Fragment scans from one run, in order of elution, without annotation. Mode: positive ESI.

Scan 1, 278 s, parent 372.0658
mz <- c(98.984, 174.992, 251.001, 327.006)
intensity <- c(100, 40, 25, 13)

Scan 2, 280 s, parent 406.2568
mz <- c(82.035, 105.124, 113.095, 115.037, 278.199, 279.231, 314.208, 338.261, 385.083, 406.253)
intensity <- c(2, 2, 2, 3, 2, 11, 50, 3, 2, 100)

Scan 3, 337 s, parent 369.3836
mz <- c(100.076, 257.303, 310.346, 352.357)
intensity <- c(100, 1, 2, 7)

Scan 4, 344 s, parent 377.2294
mz <- c(100.076, 156.138, 362.191)
intensity <- c(12, 100, 13)

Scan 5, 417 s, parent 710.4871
mz <- c(88.022, 116.053, 148.025, 150.041, 191.107, 207.101, 209.117, 235.097, 265.180, 293.174, 309.277, 349.239, 447.348, 710.483)
intensity <- c(36, 100, 74, 2, 1, 13, 4, 2, 2, 1, 2, 5, 2, 9)

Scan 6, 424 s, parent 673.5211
mz <- c(89.060, 177.089, 179.105, 193.120, 209.151, 265.177, 281.207, 337.235, 353.266, 355.245, 409.293, 425.325, 497.381, 515.393)
intensity <- c(1, 100, 3, 74, 6, 34, 3, 49, 4, 3, 5, 12, 20, 1)

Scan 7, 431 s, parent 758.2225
mz <- c(91.057, 149.045, 167.056, 225.043, 239.095, 281.050, 285.009, 299.061, 344.977, 355.070, 359.029, 415.037, 429.089, 503.108)
intensity <- c(34, 16, 36, 18, 26, 10, 10, 100, 16, 15, 40, 14, 14, 9)

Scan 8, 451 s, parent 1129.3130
mz <- c(91.057, 149.045, 167.055, 221.085, 225.043, 239.095, 285.010, 299.062, 300.061, 355.070, 356.071, 359.029, 360.029, 429.088)
intensity <- c(98, 26, 71, 44, 75, 96, 47, 100, 45, 99, 45, 77, 31, 33)

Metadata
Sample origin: Amycolatopsis
Instrument: Q-Exactive
Study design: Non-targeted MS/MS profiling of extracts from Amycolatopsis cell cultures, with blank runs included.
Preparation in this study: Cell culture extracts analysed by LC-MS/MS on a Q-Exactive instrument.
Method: Q-Exactive LC-MS/MS
Material: cell culture extract
Study: Amycolatopsis Extracts
Tags: Amycolatopsis, LC-MS/MS, extracts
